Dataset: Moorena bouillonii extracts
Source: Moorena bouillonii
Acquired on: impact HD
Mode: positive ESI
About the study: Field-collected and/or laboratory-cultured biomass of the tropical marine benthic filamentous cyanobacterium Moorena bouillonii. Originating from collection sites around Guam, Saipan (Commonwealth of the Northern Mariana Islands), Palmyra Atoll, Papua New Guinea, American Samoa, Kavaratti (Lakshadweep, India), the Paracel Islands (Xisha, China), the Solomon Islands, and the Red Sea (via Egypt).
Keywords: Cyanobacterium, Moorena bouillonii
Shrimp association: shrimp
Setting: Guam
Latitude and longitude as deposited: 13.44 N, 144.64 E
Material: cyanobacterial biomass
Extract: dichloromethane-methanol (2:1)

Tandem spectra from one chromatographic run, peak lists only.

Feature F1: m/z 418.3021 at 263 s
<peaks>
(83.0536,2)
(88.0438,4)
(100.0830,1)
(102.0621,4)
(120.0749,14)
(121.0769,2)
(130.0607,1)
(350.2961,100)
(351.3001,19)
(352.3029,3)
(362.3352,4)
(364.3121,34)
(365.3146,6)
(382.3245,5)
(383.3263,3)
(386.2761,12)
(387.2766,2)
(388.2722,3)
(400.2917,4)
(401.2931,1)
(402.2881,1)
(418.3046,3)
</peaks>

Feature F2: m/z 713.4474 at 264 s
<peaks>
(177.0889,3)
(311.2439,4)
(363.3004,3)
(459.2168,8)
(495.2913,21)
(496.2898,6)
(713.4459,100)
</peaks>

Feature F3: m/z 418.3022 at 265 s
<peaks>
(88.0453,3)
(95.0551,2)
(97.0720,1)
(102.0609,3)
(105.0066,1)
(119.0569,1)
(120.0754,11)
(121.0759,2)
(142.0617,2)
(350.2962,100)
(351.2989,22)
(352.3047,3)
(362.3300,2)
(364.3120,28)
(365.3145,7)
(382.3226,7)
(383.3245,2)
(386.2732,5)
(388.2725,2)
(400.2903,3)
(401.2911,2)
(418.3037,3)
</peaks>

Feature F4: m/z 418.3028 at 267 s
<peaks>
(97.0708,3)
(102.0615,5)
(105.0035,5)
(107.0562,3)
(114.1015,4)
(119.0568,3)
(120.0750,15)
(167.9714,3)
(175.1237,2)
(280.2518,3)
(350.2960,100)
(351.2997,22)
(362.3347,12)
(364.3133,37)
(365.3126,4)
(382.3209,8)
(386.2729,8)
(387.2725,3)
(388.2701,3)
(416.3427,4)
(418.2985,5)
</peaks>

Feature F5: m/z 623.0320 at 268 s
<peaks>
(125.9649,4)
(269.9238,5)
(289.9311,7)
(290.9151,5)
(331.9432,12)
(351.9519,8)
(353.9464,5)
(373.9575,4)
(393.9633,22)
(395.9594,4)
(413.9698,13)
(415.9665,13)
(455.9824,18)
(457.9779,6)
(475.9896,21)
(477.9858,38)
(540.0035,92)
(541.0066,10)
(558.0154,32)
(623.0319,100)
</peaks>

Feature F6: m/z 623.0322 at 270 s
<peaks>
(125.9654,4)
(289.9310,7)
(290.9152,4)
(291.9269,4)
(329.9479,4)
(331.9438,13)
(351.9507,9)
(353.9457,5)
(373.9557,5)
(393.9639,23)
(395.9602,4)
(413.9703,15)
(415.9661,13)
(455.9822,20)
(457.9781,7)
(475.9896,23)
(477.9853,38)
(478.9840,4)
(540.0042,94)
(541.0061,11)
(558.0151,33)
(623.0314,100)
</peaks>

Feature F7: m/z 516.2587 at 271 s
<peaks>
(362.2973,100)
(363.3000,21)
(364.3021,3)
(396.2593,1)
(398.2754,21)
(399.2783,5)
(400.2733,7)
(401.2777,1)
(432.2368,1)
(434.2515,2)
(436.2497,1)
(444.3036,44)
(445.3070,9)
(446.3091,2)
(480.2811,5)
(481.2848,1)
(482.2830,1)
</peaks>

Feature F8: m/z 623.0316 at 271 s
<peaks>
(269.9233,4)
(287.9344,5)
(289.9320,6)
(290.9160,4)
(329.9475,4)
(331.9435,11)
(351.9497,8)
(353.9470,5)
(373.9565,4)
(393.9638,22)
(395.9582,4)
(413.9697,12)
(415.9652,13)
(455.9828,18)
(457.9772,6)
(475.9896,20)
(477.9844,33)
(478.9839,4)
(540.0037,92)
(541.0065,9)
(558.0155,29)
(623.0318,100)
</peaks>

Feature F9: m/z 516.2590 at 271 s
<peaks>
(362.2967,100)
(363.3006,24)
(364.3022,3)
(398.2747,23)
(399.2783,6)
(400.2727,7)
(434.2513,2)
(444.3027,45)
(445.3063,10)
(446.3091,1)
(480.2814,6)
(481.2827,1)
(482.2780,2)
</peaks>

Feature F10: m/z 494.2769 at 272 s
<peaks>
(102.0618,7)
(144.0780,5)
(162.0901,20)
(362.2967,100)
(363.3006,24)
(364.3026,3)
(390.2927,41)
(391.2960,12)
(398.2748,83)
(399.2787,18)
(400.2725,25)
(401.2790,3)
(426.2711,35)
(427.2753,9)
(428.2692,8)
(434.2530,24)
(435.2579,6)
(436.2495,17)
(458.2990,7)
(462.2496,9)
(464.2461,6)
(494.2759,7)
</peaks>

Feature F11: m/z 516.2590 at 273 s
<peaks>
(362.2970,100)
(363.3004,23)
(364.3039,2)
(398.2752,31)
(399.2786,8)
(400.2735,9)
(401.2762,1)
(434.2515,2)
(444.3028,37)
(445.3066,9)
(446.3095,1)
(480.2804,7)
(481.2867,2)
(482.2788,2)
</peaks>

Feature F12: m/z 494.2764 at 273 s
<peaks>
(102.0619,7)
(144.0779,5)
(162.0904,19)
(362.2969,100)
(363.3001,22)
(390.2932,41)
(391.2958,10)
(398.2750,94)
(399.2781,22)
(400.2734,27)
(401.2763,4)
(426.2715,36)
(427.2738,9)
(428.2681,11)
(434.2530,26)
(435.2559,8)
(436.2508,17)
(458.2976,6)
(462.2494,11)
(463.2533,3)
(464.2464,7)
(494.2758,6)
</peaks>
